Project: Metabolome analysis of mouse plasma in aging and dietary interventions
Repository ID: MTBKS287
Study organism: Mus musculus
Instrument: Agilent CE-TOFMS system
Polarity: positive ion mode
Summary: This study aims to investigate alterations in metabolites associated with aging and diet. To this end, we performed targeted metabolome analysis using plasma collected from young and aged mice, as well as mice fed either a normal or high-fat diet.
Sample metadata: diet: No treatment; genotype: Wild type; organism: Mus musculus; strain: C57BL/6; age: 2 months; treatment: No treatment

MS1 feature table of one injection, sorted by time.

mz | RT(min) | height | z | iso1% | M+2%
153.031 | 3.51 | 7.0e3 | - | - | -
165.059 | 3.51 | 6.3e3 | - | - | -
164.985 | 3.51 | 2.6e3 | - | - | -
93.053 | 3.54 | 5.5e3 | - | - | -
165.014 | 3.54 | 2.5e3 | - | - | -
65.897 | 3.56 | 1.0e4 | - | - | -
65.982 | 3.56 | 9.0e3 | - | - | -
107.069 | 3.56 | 3.7e3 | - | - | -
425.213 | 3.59 | 6.5e3 | - | - | -
66.423 | 3.59 | 5.5e3 | - | - | -
487.359 | 3.59 | 3.2e3 | - | - | -
164.991 | 3.59 | 3.0e3 | - | - | -
297.239 | 3.59 | 2.8e3 | - | - | -
165.022 | 3.59 | 2.4e3 | - | - | -
83.149 | 3.60 | 2.7e3 | - | - | -
66.196 | 3.64 | 9.2e3 | - | - | -
297.246 | 3.64 | 2.7e3 | - | - | -
66.230 | 3.65 | 7.8e3 | - | - | -
251.079 | 3.65 | 2.4e3 | - | - | -
68.019 | 3.66 | 4.1e3 | - | - | -
116.986 | 3.67 | 4.5e3 | - | - | -
67.323 | 3.67 | 2.5e3 | - | - | -
135.028 | 3.68 | 3.5e3 | - | - | -
87.081 | 3.68 | 2.2e3 | - | - | -
425.220 | 3.69 | 6.4e3 | - | - | -
153.036 | 3.73 | 6.7e3 | - | - | -
129.029 | 3.75 | 1.0e4 | - | - | -
66.564 | 3.75 | 4.6e3 | - | - | -
66.804 | 3.76 | 3.6e3 | - | - | -
93.091 | 3.77 | 5.0e3 | - | - | -
101.013 | 3.78 | 2.6e3 | - | - | -
66.418 | 3.79 | 5.7e3 | - | - | -
117.010 | 3.79 | 2.5e3 | - | - | -
197.224 | 3.80 | 2.5e3 | - | - | -
67.465 | 3.81 | 2.3e3 | - | - | -
251.073 | 3.84 | 3.0e3 | - | - | -
73.063 | 3.85 | 6.4e3 | - | - | -
107.069 | 3.85 | 3.8e3 | - | - | -
67.026 | 3.85 | 3.2e3 | - | - | -
162.991 | 3.86 | 4.0e3 | - | - | -
135.024 | 3.86 | 3.5e3 | - | - | -
297.239 | 3.86 | 2.8e3 | 1 | 28 | -
68.081 | 3.86 | 2.7e3 | - | - | -
153.031 | 3.87 | 7.3e3 | - | - | -
162.995 | 3.87 | 3.3e3 | - | - | -
164.984 | 3.87 | 3.0e3 | - | - | -
69.000 | 3.89 | 4.9e3 | - | - | -
64.933 | 3.89 | 2.6e3 | - | - | -
55.037 | 3.90 | 9.8e3 | - | - | -
83.150 | 3.90 | 2.5e3 | - | - | -
107.073 | 3.91 | 3.4e3 | - | - | -
84.073 | 3.91 | 2.3e3 | - | - | -
457.353 | 3.95 | 3.3e3 | - | - | -
66.964 | 3.95 | 3.1e3 | - | - | -
66.997 | 3.95 | 3.0e3 | - | - | -
67.295 | 3.95 | 2.6e3 | - | - | -
164.985 | 3.97 | 2.6e3 | - | - | -
297.245 | 3.98 | 2.6e3 | - | - | -
87.080 | 3.98 | 2.6e3 | - | - | -
84.961 | 3.98 | 2.5e3 | - | - | -
162.991 | 3.99 | 4.7e3 | - | - | -
66.794 | 3.99 | 3.7e3 | - | - | -
135.028 | 3.99 | 3.2e3 | - | - | -
165.014 | 3.99 | 2.9e3 | - | - | -
66.230 | 4.01 | 8.0e3 | - | - | -
267.228 | 4.01 | 2.3e3 | - | - | -
66.253 | 4.03 | 7.7e3 | - | - | -
201.112 | 4.03 | 2.5e3 | - | - | -
51.105 | 4.09 | 2.4e3 | - | - | -
67.181 | 4.10 | 3.3e3 | - | - | -
182.033 | 4.10 | 3.1e3 | - | - | -
117.010 | 4.13 | 2.8e3 | - | - | -
66.230 | 4.14 | 7.8e3 | - | - | -
425.213 | 4.15 | 6.7e3 | - | - | -
66.757 | 4.18 | 3.8e3 | - | - | -
117.006 | 4.21 | 2.7e3 | - | - | -
66.761 | 4.23 | 3.8e3 | - | - | -
251.079 | 4.25 | 2.2e3 | - | - | -
67.223 | 4.26 | 3.0e3 | - | - | -
297.245 | 4.26 | 2.7e3 | - | - | -
311.255 | 4.28 | 4.6e3 | - | - | -
55.037 | 4.29 | 9.9e3 | - | - | -
68.018 | 4.29 | 4.1e3 | - | - | -
68.997 | 4.33 | 5.3e3 | - | - | -
93.050 | 4.33 | 4.6e3 | - | - | -
66.615 | 4.33 | 4.4e3 | - | - | -
164.992 | 4.33 | 2.7e3 | - | - | -
165.021 | 4.33 | 2.4e3 | - | - | -
65.954 | 4.35 | 9.7e3 | - | - | -
67.361 | 4.35 | 2.4e3 | - | - | -
125.039 | 4.36 | 3.2e3 | - | - | -
182.038 | 4.36 | 2.3e3 | - | - | -
66.531 | 4.38 | 4.8e3 | - | - | -
69.000 | 4.39 | 5.1e3 | - | - | -
66.389 | 4.40 | 6.2e3 | - | - | -
97.212 | 4.40 | 2.3e3 | - | - | -
165.059 | 4.41 | 7.2e3 | - | - | -
122.059 | 4.41 | 2.3e3 | - | - | -
223.103 | 4.41 | 2.3e3 | - | - | -
66.230 | 4.43 | 7.8e3 | - | - | -
